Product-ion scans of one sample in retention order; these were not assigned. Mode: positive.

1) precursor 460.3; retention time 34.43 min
strong (>30%): 460.3 417.2
medium (5-30%): 418.2 177.0 399.2 228.9 419.2 266.3 436.3 166.5

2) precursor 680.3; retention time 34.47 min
strong (>30%): 544.3 277.1 309.1 566.2 180.1 511.3 485.3 384.9 339.3 522.4

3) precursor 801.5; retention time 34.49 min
strong (>30%): 801.5
medium (5-30%): 104.1 147.0 171.1 446.9 79.8 530.7 545.4 250.2 544.3

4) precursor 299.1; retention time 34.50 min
strong (>30%): 181.0 184.1 280.7 138.5 104.1 118.9 299.2 289.7 113.0 124.9

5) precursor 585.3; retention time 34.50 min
strong (>30%): 299.1
medium (5-30%): 300.1 146.1 525.2 509.2 278.0 147.8 459.2 478.7 481.3

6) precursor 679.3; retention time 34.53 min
strong (>30%): 679.3 544.3 393.1 104.1 381.1 277.1 309.1 485.3 184.1 541.8

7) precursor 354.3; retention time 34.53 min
strong (>30%): 313.3 299.1 313.4 322.6 343.1 174.6 314.3 123.1 285.2 319.1

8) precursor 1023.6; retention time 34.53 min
strong (>30%): 544.3 485.3 522.4 1020.6 545.3 159.1 299.2
medium (5-30%): 831.2 439.3 70.0

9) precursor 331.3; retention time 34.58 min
strong (>30%): 289.7 293.6 287.2 269.1 263.1 275.1 297.6 138.5 281.6 284.1

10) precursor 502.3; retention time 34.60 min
strong (>30%): 502.3 339.3 322.9
medium (5-30%): 406.7 466.8 468.8 359.6 95.1 299.2 443.3

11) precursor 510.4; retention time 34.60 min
strong (>30%): 184.1 510.3 481.1 168.0 507.3 184.1 397.1 508.3 251.9 271.1

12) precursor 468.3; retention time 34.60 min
strong (>30%): 327.3 296.3 328.3 468.3 450.3 95.1 126.3 322.0 405.0 135.4

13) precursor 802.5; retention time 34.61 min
strong (>30%): 184.1 802.5 473.3 720.7 164.0 758.2 765.1 782.6 291.2 476.2

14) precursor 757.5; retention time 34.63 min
strong (>30%): 757.5 575.1 621.5 393.3 447.3 682.7 367.3 69.7 665.2 203.2

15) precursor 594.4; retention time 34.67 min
strong (>30%): 594.4 158.1 104.1 264.3 210.0 136.9 555.3 117.1 484.9 426.8

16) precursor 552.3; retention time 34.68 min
strong (>30%): 552.3 291.2 483.3 549.4 537.0 184.1 185.1 118.0 185.2 265.1

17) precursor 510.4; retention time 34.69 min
strong (>30%): 184.1 508.4 510.4 497.8 242.2 490.3 114.4 125.1 184.0 267.1

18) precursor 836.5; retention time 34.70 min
strong (>30%): 651.5 836.5 251.1 652.5 777.7 649.5 398.3 160.7 105.1 450.3

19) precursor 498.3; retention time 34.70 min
strong (>30%): 313.3 480.3 496.3 225.1 104.1 155.0 441.8 256.9 184.1 62.5

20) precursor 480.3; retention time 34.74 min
strong (>30%): 480.3 480.3 339.3 300.1 462.3 184.1 340.3 77.4
medium (5-30%): 141.1 104.1

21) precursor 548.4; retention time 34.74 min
strong (>30%): 184.1 548.4
medium (5-30%): 548.4 337.2 166.1 490.3 125.0 85.8 185.1 186.1

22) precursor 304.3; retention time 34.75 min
strong (>30%): 304.3 178.7
medium (5-30%): 198.0 212.2 221.1 304.3 254.2 265.9 225.1 296.7

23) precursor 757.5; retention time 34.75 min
strong (>30%): 757.5 754.5 184.1 110.9 140.7 268.4
medium (5-30%): 251.2 318.2 201.1 757.6

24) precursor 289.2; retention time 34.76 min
strong (>30%): 289.2 239.2 146.9 167.1 220.9 247.1 286.7 203.0 233.1 159.6

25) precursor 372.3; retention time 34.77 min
strong (>30%): 372.3
medium (5-30%): 235.2 299.1 368.3 372.4 370.4 351.1 325.4 193.1 268.3

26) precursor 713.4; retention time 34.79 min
strong (>30%): 713.5
medium (5-30%): 144.1 285.2 81.4 573.5 114.1 158.1 214.2 275.2 575.5

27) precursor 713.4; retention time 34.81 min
strong (>30%): 713.4 133.1
medium (5-30%): 690.6 208.0 397.7 157.1 258.5 266.3 426.3 683.4

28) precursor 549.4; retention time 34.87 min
strong (>30%): 184.1 460.8 58.4 121.3 412.8 549.3 165.1 364.3 184.1 546.4

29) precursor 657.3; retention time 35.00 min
strong (>30%): 299.1 371.2
medium (5-30%): 300.1 372.2 481.4 655.3 451.2 186.1 214.1 301.1

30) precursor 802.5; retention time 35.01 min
strong (>30%): 184.1 802.5 203.0
medium (5-30%): 619.5 351.6 453.3 147.0 366.1 348.1 779.1

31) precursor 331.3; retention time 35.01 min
strong (>30%): 289.2 222.6 196.5 220.9 132.1 310.2 329.2 269.1 227.1 57.8

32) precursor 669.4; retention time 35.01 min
strong (>30%): 669.4 243.1
medium (5-30%): 636.4 209.1 354.3 492.3 191.2 211.1 529.4 621.2

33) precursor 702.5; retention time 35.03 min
strong (>30%): 184.1 700.6 659.4 131.1 135.0 313.3 205.2 463.3 244.2 341.3

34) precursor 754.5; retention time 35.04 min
strong (>30%): 184.1 360.9 143.6 63.2 751.5 178.1 290.2 185.1 336.2 551.5

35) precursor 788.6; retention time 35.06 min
strong (>30%): 184.1 788.6
medium (5-30%): 784.6 788.6 601.4 185.1 520.3 641.4 184.1 109.6

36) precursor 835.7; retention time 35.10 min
strong (>30%): 651.5 264.1 806.9 835.6 184.1 133.1 173.1 769.9 692.8 486.3

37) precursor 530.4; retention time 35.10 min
strong (>30%): 104.1 530.4 123.1 389.3 394.3 342.3 392.3 205.1 484.9 164.9

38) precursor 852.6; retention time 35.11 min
strong (>30%): 184.1 606.2 202.1 527.1 414.3 728.7 203.2 127.0 510.3 361.3

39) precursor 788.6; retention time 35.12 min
strong (>30%): 184.1 788.6 185.1
medium (5-30%): 784.5 395.3 224.1 788.5 325.2 129.6 580.5

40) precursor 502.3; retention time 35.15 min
strong (>30%): 464.3 365.3 390.9 460.3 459.2 345.1 423.2 502.3 502.4 328.2

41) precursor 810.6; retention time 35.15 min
strong (>30%): 184.1 147.0
medium (5-30%): 810.4 703.7 810.6 622.4 301.7 155.1 121.5 283.1

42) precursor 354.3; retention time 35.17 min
strong (>30%): 331.3 313.3 127.1 115.1 139.0 265.3 283.3 97.1 349.3
medium (5-30%): 185.0

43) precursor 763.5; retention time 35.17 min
strong (>30%): 184.1 354.3 386.2 744.6 621.5 89.8 763.3 111.2 185.1 309.3

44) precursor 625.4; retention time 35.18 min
strong (>30%): 625.4 331.1 382.9 541.9 607.2 260.0 276.1 585.5 477.8 287.2

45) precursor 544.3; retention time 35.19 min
strong (>30%): 544.3 544.3 184.1 507.5 321.2 467.9 544.6
medium (5-30%): 207.1 489.5 422.5

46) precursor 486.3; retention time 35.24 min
strong (>30%): 486.3 443.3 444.3 177.0 392.7
medium (5-30%): 71.3 405.9 445.3 327.3 121.0

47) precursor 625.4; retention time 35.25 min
strong (>30%): 625.4
medium (5-30%): 185.1 334.9 603.8 321.2 439.0 512.3 440.3 535.8 451.2

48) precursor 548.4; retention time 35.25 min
strong (>30%): 184.1 548.4 546.3 502.2
medium (5-30%): 132.1 104.1 441.2 348.0 304.2 388.9

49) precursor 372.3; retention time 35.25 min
strong (>30%): 372.3
medium (5-30%): 309.3 361.0 372.2 137.0 318.1 123.1 369.4 268.3 294.4

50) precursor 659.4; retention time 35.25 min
strong (>30%): 483.4 465.4 659.4 299.1 604.5 180.1 371.2 308.0
medium (5-30%): 205.1 372.2

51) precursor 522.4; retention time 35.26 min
strong (>30%): 522.4 184.1
medium (5-30%): 522.3 148.0 486.3 104.1 341.3 150.0 499.0 504.5

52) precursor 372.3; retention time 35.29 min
strong (>30%): 372.3
medium (5-30%): 370.3 121.2 363.8 372.3 355.1 369.6 268.1 156.2 213.7

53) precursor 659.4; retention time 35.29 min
strong (>30%): 659.4 511.2 240.1 484.4 483.4 263.2 481.3 659.5 481.4 390.1

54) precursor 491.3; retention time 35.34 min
strong (>30%): 447.2 489.3 448.2 488.4 198.4 353.7 445.3 87.0 131.1 304.9

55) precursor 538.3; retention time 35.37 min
strong (>30%): 184.1 534.8 538.3 498.7 520.8 323.7 70.9 398.4 282.1 421.8

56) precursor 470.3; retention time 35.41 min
strong (>30%): 327.3 468.3 450.3 328.3
medium (5-30%): 296.3 216.1 407.2 453.8 407.3 408.3

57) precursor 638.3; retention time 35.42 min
strong (>30%): 570.4 474.8 638.3 212.6 489.2 636.4 571.4 212.1 230.2 549.7

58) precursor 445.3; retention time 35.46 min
strong (>30%): 445.3
medium (5-30%): 427.8 133.0 280.6 118.1 146.1 443.2 445.3 196.5 341.2

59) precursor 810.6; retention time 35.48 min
strong (>30%): 184.1
medium (5-30%): 810.6 470.3 762.8 184.1 312.3 807.7 466.3 185.1 570.3

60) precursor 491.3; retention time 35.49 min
strong (>30%): 448.3 288.9 447.3 491.3 489.3 447.2 426.3 200.9 449.3 331.2

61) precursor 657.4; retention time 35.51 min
strong (>30%): 657.4 189.2 208.0 203.0 481.4 619.4 629.6 654.2 363.5 485.3

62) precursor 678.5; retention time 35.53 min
strong (>30%): 184.1 405.9 626.1 676.4 99.1 253.1 617.4 454.8 571.5 129.1

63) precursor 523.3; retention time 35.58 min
strong (>30%): 339.3 184.1 504.3 148.0 486.3 449.0 242.2 506.3 362.3 505.3

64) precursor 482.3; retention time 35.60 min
strong (>30%): 443.2 482.3 229.2 239.1 416.9 130.0 183.1 227.0 436.9 482.4

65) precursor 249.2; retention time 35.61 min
strong (>30%): 249.2 200.1 212.1 176.1 204.1 221.1 63.2 193.1 101.0 165.0

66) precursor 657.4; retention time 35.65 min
strong (>30%): 657.4 481.4 232.9 279.5 283.0 621.4 220.9 159.0 655.6 339.3

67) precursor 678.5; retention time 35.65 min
strong (>30%): 184.1 544.3 132.2 182.3 413.6 550.8 188.0 273.3 678.5 456.6

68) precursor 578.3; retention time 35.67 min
strong (>30%): 240.9 578.3 184.1 215.1 176.1 164.0 578.4 536.3 321.2 523.6

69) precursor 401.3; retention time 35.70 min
strong (>30%): 401.3 229.7
medium (5-30%): 103.4 149.1 399.2 401.4 338.9 370.2 136.9 175.2

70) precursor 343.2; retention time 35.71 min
strong (>30%): 343.2 113.0 340.7 340.2 146.1 230.0 343.2 163.1 250.7 240.2

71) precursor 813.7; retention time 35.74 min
strong (>30%): 184.1 813.7
medium (5-30%): 811.7 652.6 233.2 795.7 125.0 185.1 274.9 798.2

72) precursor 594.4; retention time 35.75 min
strong (>30%): 594.4 184.1 592.4 590.8 184.9 142.9 180.0 127.0 591.9 417.4

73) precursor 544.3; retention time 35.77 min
strong (>30%): 544.3
medium (5-30%): 141.1 363.3 442.1 519.4 542.0 184.1 507.8 365.4 121.0

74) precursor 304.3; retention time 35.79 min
strong (>30%): 304.3 274.1 122.5 289.2 212.3 211.1 227.1 212.2
medium (5-30%): 78.0 190.5

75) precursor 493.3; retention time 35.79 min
strong (>30%): 493.3
medium (5-30%): 493.3 214.0 183.1 422.8 382.3 398.9 185.5 326.3 365.8

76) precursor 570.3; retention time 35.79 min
strong (>30%): 570.3 511.3 528.8 529.3 342.2 362.9 253.0 568.6 570.3 147.0

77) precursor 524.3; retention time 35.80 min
strong (>30%): 522.3 485.3 148.0 191.2 394.7 219.2 382.4 460.3 184.1 504.3

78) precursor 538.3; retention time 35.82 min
strong (>30%): 184.1 538.3 461.3 538.5 300.3 156.7 339.3 507.5 333.1 241.9

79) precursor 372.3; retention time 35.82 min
strong (>30%): 372.3 245.4 142.1 304.2 137.0 351.3 355.3 228.2 194.1 216.2

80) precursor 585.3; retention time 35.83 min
strong (>30%): 299.1 300.1
medium (5-30%): 296.1 159.5 585.3 78.3 213.6 267.2 301.1 583.3

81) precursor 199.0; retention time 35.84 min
strong (>30%): 199.0 149.0 159.0 199.1 106.7
medium (5-30%): 101.1 78.8 130.1 142.4 175.0

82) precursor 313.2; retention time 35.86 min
strong (>30%): 313.2 208.8 163.1 171.0 178.0
medium (5-30%): 298.1 151.5 311.3 313.2 311.6

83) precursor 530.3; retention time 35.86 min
strong (>30%): 530.3 528.3 461.3 414.7 530.3 529.9 387.3 469.3 462.8 389.3

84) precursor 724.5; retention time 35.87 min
strong (>30%): 724.5 133.1 441.3 325.7 467.8 191.1 167.6 269.1 292.3 345.1

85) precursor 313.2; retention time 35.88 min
strong (>30%): 313.2 311.2 153.1 149.1 313.3 297.1
medium (5-30%): 298.3 182.4 117.0 118.4

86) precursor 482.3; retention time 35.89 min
strong (>30%): 310.3 314.3 482.3 185.1 109.8 282.1 400.8 184.1 188.1 482.4

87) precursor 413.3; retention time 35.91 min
strong (>30%): 413.3 361.2 413.3 373.1 411.5 276.9 167.1
medium (5-30%): 267.3 52.5 278.9

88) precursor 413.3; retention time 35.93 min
strong (>30%): 413.3 384.2 89.1 113.0 234.7 395.3 364.9 87.9 371.2 413.3

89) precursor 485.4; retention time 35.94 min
strong (>30%): 485.4 485.3 465.3 199.1 168.1 483.7 418.9 123.1 77.1 464.3

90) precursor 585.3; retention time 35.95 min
strong (>30%): 299.1
medium (5-30%): 300.1 297.1 301.1 205.1 582.4 158.5 349.2 313.2 585.3

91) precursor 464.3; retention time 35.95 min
strong (>30%): 464.3 298.6
medium (5-30%): 86.8 425.4 462.2 329.0 127.1 279.1 293.3 369.4

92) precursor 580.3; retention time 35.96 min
strong (>30%): 580.3 580.3 184.1 240.1 311.9 578.3 577.2 147.1 577.5 299.1

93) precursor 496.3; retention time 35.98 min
strong (>30%): 355.3 393.2 464.3 356.3 496.3 493.3
medium (5-30%): 221.1 135.1 442.2 177.1

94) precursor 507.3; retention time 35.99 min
strong (>30%): 507.3 367.3 184.1
medium (5-30%): 159.0 498.9 116.9 104.1 341.7 216.0 368.3

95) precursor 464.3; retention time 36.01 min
strong (>30%): 461.3 464.3 461.8 172.0 430.2 361.4 64.6 464.3 292.3 423.3

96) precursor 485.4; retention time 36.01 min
strong (>30%): 485.3 485.4 483.3 313.2 444.3 482.3 393.4 465.3
medium (5-30%): 133.0 145.1

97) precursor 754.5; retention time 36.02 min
strong (>30%): 184.1 754.5 625.8
medium (5-30%): 711.8 337.3 151.2 301.1 588.6 119.1 69.7

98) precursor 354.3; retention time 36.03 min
strong (>30%): 313.3 331.3 333.3 320.3 129.1 354.3 75.0 109.1 250.7 84.7

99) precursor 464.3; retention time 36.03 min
strong (>30%): 464.3 446.3 136.1 113.1 462.5 329.1 108.0 138.1 240.1 310.3

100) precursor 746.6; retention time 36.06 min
strong (>30%): 605.6 184.1 746.6 129.1 166.1 522.8 731.6 657.9 744.5 495.3

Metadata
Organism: Mus musculus
Instrument: maXis
Run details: material: intestine
Project: Autism MIA mouse model 20140808
Keywords: proteomics
